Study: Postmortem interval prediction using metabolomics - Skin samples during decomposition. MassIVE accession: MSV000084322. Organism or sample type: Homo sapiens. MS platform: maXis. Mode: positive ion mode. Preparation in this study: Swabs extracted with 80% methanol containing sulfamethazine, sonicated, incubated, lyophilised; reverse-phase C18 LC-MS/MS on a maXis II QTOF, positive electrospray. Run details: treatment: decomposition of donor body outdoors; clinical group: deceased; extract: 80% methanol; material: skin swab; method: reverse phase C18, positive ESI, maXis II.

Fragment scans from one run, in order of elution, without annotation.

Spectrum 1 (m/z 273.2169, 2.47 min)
88.016 18
107.051 20
114.057 48
116.108 24
138.090 19
142.053 22
160.062 100
188.114 19
200.134 24
219.103 19
219.116 29
237.199 30
238.114 20
254.142 26
255.128 20
255.171 30
256.153 42
256.183 60

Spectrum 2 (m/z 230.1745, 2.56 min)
95.084 7
100.075 4
116.111 6
141.050 4
168.137 15
170.159 5
179.111 4
184.163 6
186.148 4
193.086 9
196.130 4
211.098 5
212.161 13
213.091 5
213.166 5
214.112 5
214.149 4
230.172 100

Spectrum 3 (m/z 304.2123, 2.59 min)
100.069 6
116.109 4
226.180 9
238.162 4
242.212 4
244.188 19
245.195 7
256.189 22
257.188 15
266.172 4
285.128 5
286.140 7
286.208 10
287.154 4
288.184 4
302.141 4
302.193 54
304.213 100

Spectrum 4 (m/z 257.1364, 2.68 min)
130.089 13
144.099 10
155.028 10
156.103 10
163.068 24
187.134 10
193.084 12
198.187 23
203.067 10
205.093 10
221.079 15
236.076 10
239.096 17
239.116 14
239.164 11
240.132 11
255.165 12
257.136 100

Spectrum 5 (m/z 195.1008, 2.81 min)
91.053 23
107.075 12
111.046 20
121.062 12
121.073 13
121.105 14
123.046 21
131.093 17
133.068 20
149.066 13
149.100 14
150.049 10
150.104 13
167.064 13
167.088 17
177.091 60
178.082 12
195.099 100

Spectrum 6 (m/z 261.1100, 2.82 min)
133.067 5
161.096 7
163.112 7
173.116 5
179.102 5
183.103 6
189.073 5
189.095 17
197.117 10
200.167 7
206.109 8
207.107 10
224.126 19
225.118 6
242.138 77
243.141 10
259.212 5
261.110 100

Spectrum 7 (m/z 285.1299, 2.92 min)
95.051 8
98.061 6
111.118 5
133.068 5
139.051 5
162.133 5
167.018 6
207.148 5
210.127 7
211.111 5
231.102 5
231.143 5
265.099 5
268.132 5
283.114 100
283.190 10
283.209 11
285.130 61

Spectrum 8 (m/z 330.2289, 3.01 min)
131.079 12
149.059 78
158.115 24
159.124 22
160.085 11
170.114 13
172.130 39
173.119 15
173.139 17
183.106 10
209.123 13
270.207 18
272.223 13
283.073 14
312.145 10
312.234 11
328.246 70
330.225 100

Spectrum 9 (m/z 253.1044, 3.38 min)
91.051 3
109.106 4
112.074 4
137.096 13
138.073 2
140.034 3
144.035 4
179.071 3
193.083 3
217.126 3
225.108 3
235.095 6
235.133 3
236.090 3
236.164 100
237.164 9
247.082 5
253.102 53

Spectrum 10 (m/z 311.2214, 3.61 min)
107.084 13
139.076 10
149.135 13
159.120 12
163.115 11
165.130 25
175.093 13
177.130 31
275.204 56
276.203 24
291.169 11
291.196 41
292.207 21
292.224 18
293.212 100
294.210 27
309.152 13
309.211 11

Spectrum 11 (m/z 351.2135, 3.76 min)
101.064 2
127.073 2
151.119 2
180.083 2
181.087 2
189.129 2
195.093 2
203.100 2
305.176 2
305.224 2
321.204 2
332.202 3
333.144 2
333.254 3
334.189 2
335.214 2
349.197 39
351.212 100

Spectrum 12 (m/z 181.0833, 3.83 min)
81.072 6
97.068 9
105.034 6
111.047 6
112.032 7
112.985 5
121.106 7
123.023 4
123.088 7
135.080 11
135.118 3
162.085 10
163.067 5
165.091 8
165.130 9
181.082 100

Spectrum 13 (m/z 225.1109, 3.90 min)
83.077 8
93.062 8
105.075 5
109.030 6
139.110 5
141.097 6
150.103 6
166.116 7
180.113 6
189.050 6
191.132 6
197.095 5
206.118 8
207.117 7
207.147 7
209.117 10
209.151 8
225.107 100

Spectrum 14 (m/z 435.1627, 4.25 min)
105.078 1
175.090 2
175.112 2
189.110 1
233.081 3
235.131 4
245.139 1
261.090 1
261.118 2
262.107 2
272.144 2
317.137 2
377.153 6
432.311 2
433.244 4
433.276 4
433.307 3
435.162 100

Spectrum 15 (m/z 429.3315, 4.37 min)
95.088 8
105.072 9
148.062 17
151.115 10
183.109 9
230.187 12
257.127 26
277.221 10
293.217 13
310.206 8
311.226 17
392.222 9
393.223 11
413.231 10
427.229 9
427.256 14
427.296 8
429.327 100

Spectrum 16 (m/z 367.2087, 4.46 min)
179.104 4
180.988 5
195.100 5
221.111 7
222.123 4
279.122 10
281.131 7
290.144 4
293.135 22
293.208 5
294.140 4
319.156 4
334.204 4
351.254 5
365.134 55
365.191 42
365.285 5
367.208 100

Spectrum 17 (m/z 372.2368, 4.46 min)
99.083 15
125.094 10
130.055 8
156.139 19
182.118 24
184.130 11
189.107 10
202.107 11
202.146 29
210.148 13
228.154 8
326.241 11
335.228 10
338.227 9
354.228 100
355.228 20
370.192 10
370.243 21

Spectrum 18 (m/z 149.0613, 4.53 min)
93.062 4
105.033 24
106.020 4
107.079 4
108.049 4
131.076 5
149.058 100

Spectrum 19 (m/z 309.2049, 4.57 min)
91.054 9
99.078 11
121.066 9
135.116 9
165.087 16
177.124 11
189.118 13
192.097 9
233.156 9
235.175 10
273.185 27
275.200 13
289.176 18
290.176 14
291.190 100
292.195 27
293.208 41
307.181 17

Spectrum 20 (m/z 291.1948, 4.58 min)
101.053 12
105.067 16
119.087 19
121.106 19
131.087 15
136.079 13
154.073 13
159.081 14
163.110 22
165.098 16
191.139 15
223.123 24
245.189 39
271.160 25
273.180 100
274.172 12
275.197 32
289.184 32

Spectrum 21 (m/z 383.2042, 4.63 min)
171.121 13
214.129 11
221.111 17
223.097 16
228.120 10
235.207 10
277.230 10
302.212 10
321.195 12
363.292 14
364.210 11
367.205 10
368.208 11
368.246 10
381.190 45
381.256 47
381.292 34
383.210 100

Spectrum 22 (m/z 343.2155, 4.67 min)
95.081 13
100.078 18
105.037 22
137.098 16
154.124 100
163.072 90
164.077 20
165.082 15
173.098 15
184.174 14
191.108 45
208.133 40
209.118 26
212.163 14
226.142 61
227.124 20
291.192 12
307.205 14

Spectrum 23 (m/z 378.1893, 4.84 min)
137.091 8
153.086 8
159.083 10
166.073 10
184.168 8
188.144 8
189.107 11
211.088 19
211.127 8
212.159 10
246.152 11
249.150 8
277.214 10
295.222 8
361.193 11
362.232 9
376.287 8
378.188 100

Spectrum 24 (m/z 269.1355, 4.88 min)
97.102 3
139.105 4
156.178 5
163.074 4
167.100 3
167.153 4
184.093 3
189.111 9
193.194 4
194.170 4
229.220 4
234.146 3
251.191 8
252.165 4
252.201 6
261.072 4
267.154 8
269.138 100

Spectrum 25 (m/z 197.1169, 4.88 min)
85.049 10
95.051 13
95.087 16
99.042 12
109.064 10
110.095 11
119.084 13
125.045 12
143.076 14
143.091 11
157.123 9
161.100 9
163.140 10
179.062 17
179.102 62
180.151 11
181.144 10
197.121 100

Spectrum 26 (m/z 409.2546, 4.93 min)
91.056 3
189.112 3
237.152 2
277.198 2
291.167 3
292.182 2
293.176 2
293.227 2
389.255 3
389.313 9
390.321 3
391.285 3
392.314 3
394.296 4
407.235 4
407.275 2
407.328 5
409.256 100

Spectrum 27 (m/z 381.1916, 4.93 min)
130.049 23
178.124 24
195.101 25
217.188 32
221.123 25
247.127 26
291.191 31
295.152 23
335.219 44
337.194 61
361.201 31
361.231 29
363.202 34
364.253 28
365.235 51
379.180 64
379.223 100
379.286 40

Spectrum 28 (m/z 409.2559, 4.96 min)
100.078 13
165.127 6
191.108 10
235.223 6
249.182 8
253.144 8
277.216 7
294.209 9
364.130 6
367.187 6
389.268 7
389.316 17
390.301 6
394.293 16
407.202 17
407.239 40
407.327 11
409.252 100

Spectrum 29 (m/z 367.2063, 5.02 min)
156.128 4
177.118 5
195.098 5
223.084 5
229.150 5
249.104 4
275.177 4
275.202 10
279.125 7
292.230 4
333.201 6
347.222 4
350.184 4
365.133 100
365.197 18
365.232 19
365.328 5
367.211 39

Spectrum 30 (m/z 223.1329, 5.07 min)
91.060 17
108.091 17
109.029 14
122.039 11
125.057 11
139.115 4
162.094 9
177.052 11
177.125 5
181.047 16
189.159 6
207.111 25
207.144 11
223.134 100

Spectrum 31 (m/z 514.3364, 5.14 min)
170.113 11
172.132 13
188.126 6
211.125 7
258.137 6
282.211 7
293.208 13
324.217 17
326.230 12
342.227 100
343.238 14
344.214 10
344.242 21
346.223 8
496.314 9
512.299 10
512.350 10
514.334 39

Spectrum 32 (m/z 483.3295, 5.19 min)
161.095 36
167.103 42
170.122 38
189.114 83
213.152 45
276.192 48
277.217 100
291.190 41
293.174 42
293.210 44
295.234 71
309.205 37
310.241 36
365.209 36
449.318 48
481.228 52
481.263 80
481.325 61

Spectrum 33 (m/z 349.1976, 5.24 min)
95.092 13
121.107 13
123.119 14
124.071 12
127.112 12
131.091 17
142.117 12
175.108 14
188.049 16
189.088 21
209.046 13
231.147 12
245.185 12
263.135 13
304.227 14
331.190 12
347.186 14
349.195 100

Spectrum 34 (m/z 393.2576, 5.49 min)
93.070 2
114.014 2
114.118 2
139.081 2
193.197 2
195.108 3
195.144 2
237.150 2
277.211 2
279.156 2
293.200 2
358.273 2
375.289 2
376.271 4
391.190 2
391.223 3
391.340 5
393.260 100

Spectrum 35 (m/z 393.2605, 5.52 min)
123.121 4
131.066 4
133.105 5
171.114 4
197.140 4
216.139 4
230.137 5
249.158 4
253.106 5
261.230 4
266.214 5
277.217 6
293.185 5
309.179 4
314.227 4
333.209 11
391.250 10
393.259 100

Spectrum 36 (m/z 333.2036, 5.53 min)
105.030 5
149.015 4
149.059 87
150.048 5
150.064 6
235.205 2
279.234 3
315.129 3
315.186 2
316.207 3
317.214 4
331.147 3
331.186 5
333.202 100

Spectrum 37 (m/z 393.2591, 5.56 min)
107.056 2
123.112 2
139.074 2
189.109 2
203.101 2
247.137 2
266.174 2
275.201 2
277.225 2
333.185 2
336.146 2
357.167 2
375.223 2
376.273 2
376.307 2
377.280 2
391.243 4
393.260 100

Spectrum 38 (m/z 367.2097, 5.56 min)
175.112 5
207.073 6
207.097 18
211.094 9
213.095 5
221.119 6
238.146 5
255.178 5
279.238 7
291.191 18
296.225 5
349.247 11
365.067 6
365.139 100
365.185 12
365.230 25
365.309 9
367.214 31

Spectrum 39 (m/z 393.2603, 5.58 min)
95.085 3
96.045 3
97.034 3
99.075 3
173.121 3
180.136 3
185.126 3
187.119 3
205.167 3
223.129 3
277.218 3
279.155 5
347.214 3
373.323 3
374.196 5
377.337 2
391.238 8
393.260 100

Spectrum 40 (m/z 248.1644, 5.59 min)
81.068 19
93.073 16
105.071 51
120.080 18
122.094 100
123.082 13
123.102 19
124.092 17
165.093 13
177.087 13
178.100 18
183.865 15
191.190 17
193.118 19
203.153 24
215.024 13
221.066 18
230.186 19

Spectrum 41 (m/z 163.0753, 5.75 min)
104.908 3
105.029 22
107.075 7
122.094 8
147.116 6
163.072 100

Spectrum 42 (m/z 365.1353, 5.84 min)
115.038 3
125.099 6
127.004 3
147.080 3
152.116 4
172.101 3
176.062 3
189.079 3
196.172 4
196.941 4
204.133 5
253.147 3
279.151 8
317.213 7
347.256 5
351.160 3
363.241 21
365.131 100

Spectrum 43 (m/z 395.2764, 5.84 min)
207.202 6
247.207 4
261.219 5
277.211 8
293.179 4
293.207 5
295.220 4
296.198 5
360.231 4
375.254 5
375.294 4
377.317 4
378.236 6
379.273 4
393.216 9
393.256 8
393.344 4
395.276 100

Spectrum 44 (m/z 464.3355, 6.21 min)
95.051 3
97.100 3
125.090 4
172.129 9
177.127 5
189.111 3
223.136 5
257.186 4
263.232 2
275.201 17
276.207 3
292.227 6
293.207 10
294.214 5
295.222 3
449.360 4
462.310 3
464.334 100

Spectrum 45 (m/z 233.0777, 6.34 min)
109.091 3
121.096 3
142.032 3
157.119 2
176.121 2
179.111 4
199.128 3
201.913 1
206.161 4
214.154 3
215.124 3
233.080 100

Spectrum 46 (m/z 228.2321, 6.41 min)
95.074 11
109.099 20
126.023 14
133.089 13
151.110 9
154.123 7
163.108 14
171.123 6
185.159 11
191.090 12
191.177 8
209.161 24
209.205 17
209.268 4
211.087 11
228.230 100

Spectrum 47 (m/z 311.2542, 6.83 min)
92.067 7
105.061 6
123.083 4
125.071 5
125.097 4
135.114 4
145.102 6
189.118 5
212.145 4
263.191 6
291.194 8
291.282 5
293.210 18
294.213 7
295.237 5
309.189 6
309.227 6
311.253 100

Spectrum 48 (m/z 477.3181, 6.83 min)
123.078 5
183.098 15
184.101 4
199.088 3
214.081 5
247.131 46
248.135 14
277.215 6
317.206 18
318.214 10
319.213 3
335.219 70
336.223 19
350.203 5
417.296 9
475.298 7
475.358 4
477.318 100

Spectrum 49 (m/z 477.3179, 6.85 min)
175.110 4
183.056 7
183.102 24
214.079 5
247.130 52
248.130 8
301.219 4
317.207 13
318.213 17
325.193 5
335.218 93
336.219 20
350.197 5
417.293 12
418.302 6
475.317 7
475.348 5
477.315 100

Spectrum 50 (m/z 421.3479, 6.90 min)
99.079 14
177.113 15
180.991 39
183.211 13
221.113 11
237.044 11
237.073 12
239.149 100
264.232 13
293.115 15
317.206 12
324.212 13
331.259 14
349.183 15
367.176 12
403.287 12
419.272 52
421.346 60

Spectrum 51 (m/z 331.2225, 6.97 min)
91.052 3
104.044 3
107.051 3
111.111 3
145.105 3
149.062 20
151.097 2
168.092 3
170.109 3
208.141 2
221.226 3
232.166 2
235.209 2
240.091 4
250.197 2
259.207 3
329.283 3
331.224 100

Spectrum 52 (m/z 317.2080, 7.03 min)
91.059 3
105.033 3
117.053 3
147.114 3
149.016 5
149.060 54
150.066 15
175.107 3
176.062 3
207.156 3
212.192 4
227.158 3
233.130 3
262.181 3
297.212 2
299.186 2
315.194 3
317.206 100

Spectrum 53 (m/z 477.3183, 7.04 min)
139.106 7
166.097 6
167.071 10
183.082 16
183.102 28
197.075 8
247.130 49
249.140 20
317.210 8
335.219 75
336.221 21
337.237 15
363.166 7
377.215 6
417.292 10
475.335 13
475.381 10
477.316 100

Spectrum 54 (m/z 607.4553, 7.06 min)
151.115 13
161.134 10
179.141 10
189.114 17
195.140 13
277.215 76
278.220 22
279.233 11
293.208 38
295.228 100
296.230 22
399.319 11
417.337 10
435.345 11
489.362 15
589.440 27
605.432 14
607.461 20

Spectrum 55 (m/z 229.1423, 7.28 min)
105.029 14
125.099 49
136.089 23
145.099 26
148.090 15
155.127 23
156.108 28
165.118 14
173.120 54
187.138 16
193.128 30
201.201 21
210.151 23
211.105 25
211.129 53
212.137 18
229.144 100

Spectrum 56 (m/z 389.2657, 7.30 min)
107.036 4
124.118 3
137.101 3
149.026 3
190.120 3
229.090 3
229.142 9
247.131 4
247.207 3
263.129 3
265.252 3
281.136 3
309.268 5
324.312 3
351.221 3
353.284 4
372.313 4
389.261 100

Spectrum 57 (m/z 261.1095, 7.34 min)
95.087 3
107.085 2
111.108 2
123.114 2
125.096 2
133.108 2
137.139 2
146.066 2
165.139 2
165.168 2
187.153 2
203.156 2
224.202 2
242.208 4
245.160 2
245.213 3
259.099 2
261.110 100

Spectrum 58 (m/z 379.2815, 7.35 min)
93.070 19
100.079 30
164.095 18
173.102 22
187.133 28
193.123 21
195.131 31
201.152 19
235.139 25
279.906 17
297.272 18
303.220 24
308.206 18
319.185 21
336.250 22
360.082 20
377.280 100
377.327 42

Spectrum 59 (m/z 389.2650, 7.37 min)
95.084 6
97.066 5
107.079 5
109.108 5
123.084 6
139.075 6
153.089 8
173.121 8
181.160 6
243.193 7
249.188 7
264.228 5
353.310 4
369.274 6
371.221 5
387.269 9
387.327 5
389.265 100

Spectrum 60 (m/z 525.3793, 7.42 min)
179.110 19
207.099 16
211.134 26
225.116 49
229.143 60
230.154 33
243.126 100
244.127 24
259.207 17
279.226 32
295.223 35
337.271 39
353.264 18
507.358 30
507.384 30
508.375 18
523.292 39
523.362 28

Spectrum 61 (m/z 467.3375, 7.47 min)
121.098 24
154.121 54
161.135 24
173.122 20
188.129 100
189.115 21
211.135 26
277.217 97
278.174 23
278.221 59
279.229 39
293.212 74
295.221 36
308.212 26
311.223 25
449.323 25
465.312 22
467.336 37

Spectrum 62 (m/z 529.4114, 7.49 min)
97.092 7
113.063 8
213.121 9
229.092 8
229.144 100
230.118 9
230.152 9
233.063 10
245.134 15
264.196 9
265.253 10
323.237 9
323.297 57
324.303 7
341.297 14
493.377 50
494.388 26
512.409 11

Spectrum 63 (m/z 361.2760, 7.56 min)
95.085 7
98.110 8
105.037 100
106.043 7
123.029 18
123.047 98
125.029 8
163.075 46
165.054 6
166.089 8
177.169 7
189.089 8
189.118 7
193.121 9
233.067 7
325.153 6
359.257 78
361.276 12

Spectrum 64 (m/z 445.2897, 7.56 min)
83.090 7
100.112 6
129.096 10
189.124 6
194.121 6
233.076 6
256.173 6
278.961 6
300.193 6
301.213 65
302.215 23
359.294 6
427.350 18
429.355 7
443.223 8
443.287 14
443.326 19
445.289 100

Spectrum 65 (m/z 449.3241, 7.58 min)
120.088 5
137.096 7
151.114 6
177.129 9
179.108 6
207.093 5
233.231 6
241.180 5
253.109 6
262.229 5
303.225 11
304.238 6
321.229 7
429.329 6
447.234 6
447.312 36
447.422 5
449.323 100

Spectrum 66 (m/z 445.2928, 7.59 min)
99.080 6
122.065 10
129.054 7
129.093 13
133.101 6
173.085 7
188.104 6
209.113 7
233.077 8
272.131 7
301.214 49
384.338 6
389.170 11
427.326 5
429.373 6
443.281 9
443.335 35
445.293 100

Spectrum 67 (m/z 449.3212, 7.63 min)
123.119 3
179.107 3
183.145 3
252.136 4
277.216 6
279.235 6
295.208 3
297.229 4
303.220 4
311.275 3
319.250 5
331.215 3
353.297 4
428.357 4
433.356 4
447.248 6
447.315 8
449.323 100

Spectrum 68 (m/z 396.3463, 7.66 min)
86.101 2
91.047 1
132.102 16
158.075 1
224.236 2
234.231 2
239.250 1
252.237 1
255.193 2
266.209 1
279.230 2
295.229 3
296.247 3
350.337 1
378.332 9
379.335 3
394.300 3
396.342 100

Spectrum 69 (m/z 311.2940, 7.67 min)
83.076 12
95.079 14
125.101 21
127.110 15
135.115 13
139.138 12
149.096 13
163.142 16
181.159 16
237.209 15
247.224 33
247.242 36
255.228 19
265.248 20
293.201 17
309.162 19
309.216 18
311.291 100

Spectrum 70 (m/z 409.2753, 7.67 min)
100.114 3
123.079 2
129.089 51
130.097 4
139.077 3
163.126 2
227.137 3
245.218 3
263.238 3
265.181 3
308.222 6
323.292 3
335.303 3
345.272 2
389.259 3
407.249 4
407.298 6
409.272 100

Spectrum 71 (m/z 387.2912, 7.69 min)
81.074 3
99.078 3
103.018 3
105.037 57
106.035 6
107.075 3
123.048 100
125.045 5
148.064 3
168.107 3
189.103 8
198.114 4
213.117 3
213.152 6
277.180 3
295.211 4
323.277 3
387.295 15

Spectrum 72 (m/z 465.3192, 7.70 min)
145.102 22
151.108 20
159.050 21
185.071 25
189.116 33
231.103 19
247.242 20
261.232 23
294.234 23
335.178 63
336.182 23
376.279 21
377.226 28
445.363 20
446.376 25
447.300 24
463.342 56
465.317 100

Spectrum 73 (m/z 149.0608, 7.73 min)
105.025 13
149.060 100

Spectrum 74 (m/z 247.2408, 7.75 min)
93.055 16
96.084 13
99.086 9
109.091 9
111.045 14
121.106 10
124.092 19
135.118 4
149.130 8
191.085 8
212.159 11
219.197 12
245.214 7
247.239 100
